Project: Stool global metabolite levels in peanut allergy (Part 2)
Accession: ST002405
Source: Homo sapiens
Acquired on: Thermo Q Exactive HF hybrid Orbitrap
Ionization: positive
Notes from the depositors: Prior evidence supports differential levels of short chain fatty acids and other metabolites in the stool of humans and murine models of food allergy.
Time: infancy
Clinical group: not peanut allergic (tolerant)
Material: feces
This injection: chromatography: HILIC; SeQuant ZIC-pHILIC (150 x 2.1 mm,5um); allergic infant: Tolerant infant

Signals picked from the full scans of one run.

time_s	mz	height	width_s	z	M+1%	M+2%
547	208.6345	1.1e5	22	-	-	-
548	77.0920	6.0e5	14	-	-	-
548	130.1136	3.3e5	8	-	-	-
548	316.1374	1.8e5	14	-	-	-
548	240.1079	1.1e5	15	-	-	-
548	442.1905	1.1e5	20	-	-	-
548	160.1339	1.0e5	10	-	-	-
550	337.1625	3.7e5	24	1	19	-
550	274.0935	2.1e5	20	-	-	-
550	118.0650	1.8e5	11	-	-	-
550	133.0885	1.7e5	15	-	-	-
550	130.0591	1.7e5	9	-	-	-
550	159.1135	1.6e5	15	-	-	-
550	128.0711	1.3e5	35	-	-	-
550	175.0718	1.3e5	14	-	-	-
550	97.9921	1.2e5	19	-	-	-
550	343.1415	9.7e4	33	-	-	-
552	146.0817	4.4e5	23	-	-	-
552	118.1094	4.3e5	14	-	-	-
552	250.1385	4.1e5	11	-	-	-
552	284.1003	3.4e5	19	-	-	-
552	261.1458	3.4e5	26	1	12	-
552	213.0986	3.2e5	29	-	-	-
552	169.0977	2.7e5	9	-	-	-
552	250.1411	2.6e5	10	-	-	-
552	198.1972	1.8e5	33	-	-	-
552	274.0905	1.7e5	19	-	-	-
552	174.1129	1.2e5	22	-	-	-
552	244.1304	1.1e5	17	-	-	-
552	262.1410	1.1e5	11	-	-	-
553	337.1589	4.7e5	19	1	15	-
553	284.0974	3.1e5	17	-	-	-
553	248.1211	3.0e5	17	-	-	-
553	261.1432	2.9e5	26	1	14	-
553	173.0925	2.4e5	24	-	-	-
553	204.1221	2.2e5	19	-	-	-
553	275.1222	1.4e5	16	-	-	-
553	316.1409	1.4e5	18	-	-	-
553	375.2331	1.4e5	25	-	-	-
553	260.1983	1.3e5	25	-	-	-
553	354.2870	1.1e5	13	-	-	-
553	297.6598	1.1e5	11	-	-	-
554	133.0334	2.1e5	8	-	-	-
554	189.0743	2.1e5	11	-	-	-
554	356.1178	1.4e5	16	-	-	-
556	248.1234	4.6e5	14	2	25	-
556	211.0705	2.4e5	17	-	-	-
556	135.0787	1.2e5	11	-	-	-
556	188.1218	1.1e5	36	-	-	-
556	285.1572	1.1e5	19	-	-	-
557	218.1027	6.1e5	7	-	-	-
557	204.1239	5.7e5	10	1	6	-
557	116.0936	5.0e5	5	-	-	-
557	211.0722	3.9e5	14	-	-	-
557	116.0836	1.5e5	19	-	-	-
557	241.1307	1.5e5	11	-	-	-
557	224.6146	1.4e5	8	-	-	-
557	74.0608	1.3e5	16	-	-	-
557	297.6628	1.2e5	11	-	-	-
557	244.1278	1.2e5	19	-	-	-
557	226.1199	1.0e5	5	-	-	-
558	116.0929	6.0e5	5	-	-	-
558	215.1382	4.0e5	23	-	-	-
558	194.1016	2.6e5	18	-	-	-
558	345.2261	2.3e5	19	-	-	-
558	176.0923	1.9e5	12	-	-	-
558	173.1161	1.6e5	12	-	-	-
558	182.0926	1.6e5	13	-	-	-
558	133.1058	1.4e5	9	-	-	-
558	171.1498	1.2e5	22	-	-	-
558	245.1257	1.2e5	30	-	-	-
558	147.1207	1.0e5	7	-	-	-
558	98.0607	1.0e5	11	-	-	-
558	356.1224	9.7e4	17	-	-	-
560	331.2211	5.4e5	14	1	18	-
560	331.2242	4.9e5	14	1	20	-
560	184.0613	3.4e5	6	-	-	-
560	213.0991	3.0e5	23	-	-	-
560	345.2228	2.9e5	20	-	-	-
560	149.1178	2.9e5	17	-	-	-
560	134.1096	2.6e5	17	-	-	-
560	134.0540	2.2e5	11	-	-	-
560	228.0314	2.1e5	15	-	-	-
560	228.0336	2.1e5	13	-	-	-
560	507.2412	1.9e5	8	-	-	-
560	102.0555	1.8e5	7	-	-	-
560	156.0771	1.7e5	11	-	-	-
560	285.1541	1.5e5	16	-	-	-
560	180.0869	1.2e5	27	-	-	-
560	157.0976	1.1e5	12	-	-	-
560	90.0922	1.0e5	18	-	-	-
560	224.6126	1.0e5	12	-	-	-
560	254.1513	1.0e5	5	-	-	-
561	148.0972	5.8e5	17	-	-	-
561	218.1126	5.3e5	24	-	-	-
561	124.0891	1.5e5	7	-	-	-
561	388.2533	1.5e5	38	-	-	-
561	240.0942	1.1e5	21	-	-	-
561	262.1301	1.1e5	11	-	-	-
562	122.1088	3.9e5	12	-	-	-
562	507.2359	1.9e5	13	-	-	-
562	403.1514	1.5e5	14	-	-	-
562	141.0663	1.4e5	7	-	-	-
562	375.2367	1.2e5	23	-	-	-
562	142.0863	1.2e5	7	-	-	-
562	116.3680	1.1e5	15	-	-	-
562	241.1282	1.1e5	17	-	-	-
562	201.0870	9.9e4	20	-	-	-
564	117.0683	4.7e5	13	-	-	-
564	194.1032	2.7e5	19	-	-	-
564	115.7743	2.4e5	16	-	-	-
564	204.1417	2.1e5	19	-	-	-
564	130.0500	1.4e5	12	-	-	-
564	232.1166	1.2e5	13	-	-	-
564	288.1093	1.0e5	19	-	-	-
564	237.1488	1.0e5	8	-	-	-
565	75.0764	6.1e5	16	-	-	-
565	145.1340	3.6e5	13	-	-	-
565	121.0879	3.3e5	11	-	-	-
565	97.9920	1.6e5	31	-	-	-
565	102.0556	1.0e5	7	-	-	-
567	198.0884	4.2e5	7	-	-	-
567	136.0759	2.6e5	5	-	-	-
567	231.1329	2.6e5	11	-	-	-
567	161.1006	2.3e5	13	-	-	-
567	116.3690	1.9e5	19	-	-	-
567	327.1571	1.5e5	11	-	-	-
567	159.0960	1.4e5	5	-	-	-
567	240.0967	1.4e5	14	-	-	-
567	492.2792	1.3e5	16	-	-	-
567	245.1232	1.2e5	30	-	-	-
567	492.2851	1.2e5	15	-	-	-
567	124.0890	1.2e5	5	-	-	-
567	115.7753	1.1e5	20	-	-	-
567	347.2308	1.1e5	27	-	-	-
567	116.3455	1.0e5	15	-	-	-
567	344.1567	1.0e5	21	-	-	-
568	122.0608	3.8e5	10	-	-	-
568	122.1093	3.5e5	9	-	-	-
568	231.1348	3.1e5	15	-	-	-
568	163.1335	2.3e5	11	-	-	-
568	211.1067	1.5e5	14	-	-	-
568	115.7975	1.2e5	13	-	-	-
568	198.0770	1.2e5	17	-	-	-
569	198.0896	5.4e5	17	-	-	-
569	135.0851	2.3e5	5	-	-	-
569	130.0503	1.9e5	8	-	-	-
569	190.1260	1.7e5	16	-	-	-
569	116.0584	1.6e5	4	-	-	-
569	143.0815	1.5e5	5	-	-	-
569	288.1063	1.2e5	22	-	-	-
569	131.0902	1.0e5	18	-	-	-
569	278.6519	9.9e4	12	-	-	-
570	224.1271	4.4e5	12	1	17	-
570	174.0881	2.8e5	13	-	-	-
570	145.1342	2.3e5	8	-	-	-
570	305.1325	2.2e5	15	1	12	-
570	124.1006	2.2e5	7	-	-	-
570	156.0774	1.8e5	16	-	-	-
570	435.1825	1.8e5	16	1	43	-
570	216.0990	1.6e5	12	-	-	-
570	173.0561	1.5e5	11	-	-	-
570	204.0971	1.5e5	16	-	-	-
570	379.1699	1.4e5	17	-	-	-
570	204.1587	1.4e5	17	-	-	-
570	301.1489	1.4e5	16	-	-	-
570	327.1600	1.3e5	8	-	-	-
570	142.0867	1.2e5	21	-	-	-
570	275.0752	1.1e5	34	-	-	-
570	289.1377	1.1e5	20	-	-	-
570	267.1322	1.0e5	18	-	-	-
572	300.1064	5.8e5	15	1	12	-
572	300.1090	5.2e5	14	1	14	-
572	349.1586	5.0e5	14	1	18	-
572	349.1623	4.9e5	14	1	18	-
572	224.1289	3.3e5	13	1	23	-
572	435.1773	2.6e5	15	-	-	-
572	305.1359	2.4e5	14	1	12	-
572	213.1243	2.2e5	16	-	-	-
572	267.1352	1.8e5	10	-	-	-
572	225.0882	1.6e5	15	-	-	-
572	327.1180	1.5e5	5	-	-	-
572	171.1495	1.5e5	7	-	-	-
572	157.0976	1.4e5	21	-	-	-
572	148.0610	1.4e5	15	-	-	-
572	119.0496	1.3e5	7	-	-	-
572	259.0910	1.3e5	15	-	-	-
572	318.1313	1.2e5	18	-	-	-
572	269.1478	1.2e5	12	-	-	-
572	269.1510	1.1e5	14	-	-	-
572	112.0874	1.1e5	8	-	-	-
572	259.0937	1.1e5	17	-	-	-
572	280.1379	1.1e5	21	-	-	-
572	187.1074	1.0e5	29	-	-	-
573	202.0826	5.5e5	12	-	-	-
573	224.1119	5.4e5	30	-	-	-
573	176.1287	3.0e5	13	-	-	-
573	132.0660	1.7e5	7	-	-	-
573	301.1521	1.6e5	10	-	-	-
573	204.1603	1.6e5	11	-	-	-
573	213.1225	1.6e5	24	-	-	-
573	204.0989	1.5e5	18	-	-	-
573	173.1163	1.3e5	17	-	-	-
573	130.0506	1.2e5	10	-	-	-
573	275.0723	1.2e5	21	-	-	-
573	191.1049	1.1e5	11	-	-	-
573	270.1171	1.1e5	27	-	-	-
573	166.1443	1.1e5	22	-	-	-
573	145.1001	1.1e5	14	-	-	-
574	272.1115	3.7e5	15	-	-	-
574	218.1033	3.0e5	20	-	-	-
574	180.1596	1.8e5	21	-	-	-
574	123.0445	1.7e5	14	-	-	-
574	81.0535	1.7e5	33	-	-	-
574	163.1161	1.6e5	11	-	-	-
574	225.0859	1.5e5	13	-	-	-
574	156.0660	1.4e5	14	-	-	-
574	252.1082	1.4e5	48	-	-	-
574	313.1657	1.3e5	15	-	-	-
574	322.1857	1.1e5	19	-	-	-
574	226.1194	1.0e5	11	-	-	-
576	136.0762	6.3e5	14	-	-	-
576	272.1139	4.2e5	15	1	8	-
576	206.1031	2.5e5	22	-	-	-
576	214.0701	1.9e5	13	-	-	-
576	147.0769	1.7e5	14	-	-	-
576	274.0903	1.6e5	16	-	-	-
576	367.2208	1.5e5	14	-	-	-
576	417.2431	1.1e5	21	-	-	-
577	202.0830	3.5e5	11	-	-	-
577	214.0719	2.4e5	14	-	-	-
577	289.1940	2.2e5	19	-	-	-
577	277.0880	1.8e5	23	-	-	-
577	248.1254	1.8e5	18	-	-	-
577	250.0732	1.5e5	19	-	-	-
577	252.1067	1.3e5	26	-	-	-
577	313.1619	1.2e5	15	-	-	-
577	318.1575	1.2e5	8	-	-	-
577	280.1405	1.1e5	18	-	-	-
577	225.1228	1.1e5	23	-	-	-
577	402.2447	1.1e5	36	-	-	-
577	226.1179	9.7e4	24	-	-	-
579	231.1708	5.4e5	13	1	12	-
579	346.2105	2.1e5	18	-	-	-
579	291.1564	2.0e5	19	-	-	-
579	250.0755	1.6e5	17	-	-	-
579	207.0977	1.4e5	22	-	-	-
579	367.2248	1.4e5	21	-	-	-
579	375.2332	1.0e5	22	-	-	-
579	174.0853	1.0e5	10	-	-	-
579	205.0825	1.0e5	21	-	-	-
579	417.2482	1.0e5	15	-	-	-
580	245.1506	3.9e5	41	1	17	-
580	171.1131	3.1e5	28	-	-	-
580	192.1233	2.0e5	17	-	-	-
580	291.1534	2.0e5	19	-	-	-
580	241.1194	1.6e5	17	-	-	-
580	245.1872	1.3e5	13	-	-	-
580	218.1572	9.7e4	12	-	-	-
581	135.1020	4.2e5	33	-	-	-
581	245.1485	3.8e5	40	1	17	-
581	213.0988	3.3e5	14	-	-	-
581	128.0710	2.0e5	21	-	-	-
581	159.1132	1.4e5	10	-	-	-
581	180.1602	1.2e5	11	-	-	-
581	318.1542	1.1e5	19	-	-	-
584	161.0923	5.9e5	15	-	-	-
584	288.2018	5.2e5	20	1	20	-
584	242.1126	3.4e5	15	-	-	-
584	144.0660	2.1e5	13	-	-	-
584	244.1303	2.1e5	14	-	-	-
584	236.1118	1.5e5	24	-	-	-
584	389.2414	1.5e5	17	-	-	-
584	166.1083	1.3e5	14	-	-	-
584	241.1170	1.2e5	18	-	-	-
584	282.1171	1.1e5	17	-	-	-
584	245.1848	9.9e4	18	-	-	-
584	258.1096	9.9e4	22	-	-	-
586	186.0763	5.8e5	11	-	-	-
586	138.0552	3.8e5	15	-	-	-
586	368.1927	3.0e5	17	1	30	24
586	229.1558	2.2e5	9	-	-	-
586	234.1347	1.9e5	24	-	-	-
586	205.0893	1.9e5	18	-	-	-
586	261.1433	1.8e5	12	-	-	-
586	389.2372	1.3e5	17	-	-	-
586	245.1120	1.2e5	13	-	-	-
586	248.1115	1.2e5	17	-	-	-
586	318.1645	1.1e5	31	-	-	-
586	320.1518	1.1e5	17	-	-	-
587	368.1884	3.9e5	17	1	23	-
587	242.1145	3.9e5	18	-	-	-
587	244.1280	2.2e5	17	-	-	-
587	236.1140	2.0e5	15	-	-	-
587	346.2064	1.8e5	17	-	-	-
587	229.1537	1.8e5	14	-	-	-
587	238.0909	1.7e5	8	-	-	-
587	149.0559	1.7e5	9	-	-	-
587	245.1144	1.7e5	17	-	-	-
587	227.1381	1.3e5	9	-	-	-
587	240.0865	1.2e5	12	-	-	-
588	288.2044	4.2e5	21	1	24	-
588	87.0447	2.7e5	5	-	-	-
588	146.9806	2.2e5	23	-	-	-
588	232.1385	1.8e5	18	-	-	-
588	223.0996	1.5e5	24	-	-	-
588	294.1184	1.3e5	14	-	-	-
588	384.1868	1.2e5	8	-	-	-
588	315.1563	1.1e5	5	-	-	-
590	260.1959	4.5e5	17	-	-	-
590	234.0783	2.5e5	25	-	-	-
590	568.1832	1.6e5	10	-	-	-
590	422.2523	1.5e5	9	-	-	-
590	238.0933	1.5e5	8	-	-	-
590	279.1183	1.4e5	8	-	-	-
590	172.0718	1.3e5	8	-	-	-
590	180.0869	1.3e5	4	-	-	-
590	288.1190	1.2e5	5	-	-	-
590	134.0528	1.2e5	8	-	-	-
591	220.1172	5.5e5	22	-	-	-
591	122.0851	4.7e5	4	-	-	-
591	260.1980	4.6e5	13	-	-	-
591	186.0768	4.3e5	7	-	-	-
591	317.2198	4.0e5	15	-	-	-
591	343.1410	3.2e5	14	-	-	-
591	348.0998	2.5e5	16	-	-	-
591	201.1241	2.5e5	9	-	-	-
591	86.0970	1.7e5	16	-	-	-
591	349.1124	1.6e5	12	-	-	-
591	258.1070	1.5e5	4	-	-	-
591	324.1845	1.3e5	11	-	-	-
592	192.0872	4.8e5	11	-	-	-
592	317.2167	4.6e5	14	-	-	-
592	138.0554	4.2e5	10	-	-	-
592	152.1283	4.0e5	13	-	-	-
592	159.6527	4.0e5	12	-	-	-
592	422.2485	3.4e5	9	-	-	-
592	169.0975	3.4e5	33	-	-	-
592	315.1540	2.8e5	9	-	-	-
592	374.2383	2.5e5	21	-	-	-
592	160.1086	1.9e5	21	-	-	-
594	171.1495	3.2e5	19	-	-	-
594	160.6156	3.0e5	16	-	-	-
594	305.1347	2.6e5	14	-	-	-
594	107.8778	1.3e5	11	-	-	-
594	96.2236	1.1e5	18	-	-	-
594	121.7820	1.1e5	12	-	-	-
596	253.1167	5.3e5	16	-	-	-
596	143.0453	4.5e5	9	-	-	-
596	160.0603	4.0e5	16	-	-	-
596	160.1128	3.7e5	15	-	-	-
596	284.1727	3.4e5	14	-	-	-
596	236.1848	3.4e5	21	-	-	-
596	406.1801	3.0e5	8	-	-	-
596	145.8751	2.8e5	17	-	-	-
596	146.6695	2.8e5	14	-	-	-
596	152.1284	2.7e5	41	-	-	-
596	235.0921	2.0e5	16	-	-	-
596	225.0727	1.5e5	12	-	-	-
596	70.6955	1.1e5	17	-	-	-
597	231.1441	6.3e5	13	-	-	-
597	146.1380	5.7e5	18	-	-	-
597	146.0912	4.4e5	15	-	-	-
597	146.0935	4.1e5	15	-	-	-
597	160.1536	3.8e5	15	-	-	-
597	101.0602	3.4e5	11	-	-	-
597	146.1414	3.1e5	18	-	-	-
597	160.5782	2.9e5	15	-	-	-
597	159.6903	2.8e5	10	-	-	-
597	225.1239	1.9e5	10	-	-	-
597	240.0607	1.5e5	14	-	-	-
597	203.0917	1.5e5	12	-	-	-
597	96.2270	1.2e5	17	-	-	-
597	77.8264	9.7e4	10	-	-	-
599	135.1019	5.8e5	14	-	-	-
599	243.1441	4.9e5	22	-	-	-
599	107.8792	2.1e5	14	-	-	-
599	70.6965	1.5e5	15	-	-	-
599	96.2252	1.4e5	17	-	-	-
599	86.3636	1.4e5	18	-	-	-
599	138.5649	1.3e5	13	-	-	-
599	77.9428	1.3e5	18	-	-	-
601	146.1458	4.3e5	12	-	-	-
601	128.0709	4.0e5	6	-	-	-
601	309.1283	3.4e5	15	-	-	-
601	270.1187	3.2e5	12	-	-	-
601	146.1863	2.7e5	15	-	-	-
601	145.8267	2.7e5	11	-	-	-
601	184.4795	2.4e5	17	-	-	-
601	277.0886	2.2e5	12	-	-	-
601	70.6966	1.5e5	11	-	-	-
601	97.9920	1.4e5	19	-	-	-
601	145.9923	1.4e5	17	-	-	-
601	121.7856	1.2e5	17	-	-	-
601	107.8802	1.0e5	17	-	-	-
602	314.0830	5.1e5	9	-	-	-
602	114.0915	4.6e5	12	-	-	-
602	284.1700	3.9e5	14	-	-	-
602	307.0992	3.5e5	6	-	-	-
602	107.8823	1.3e5	13	-	-	-
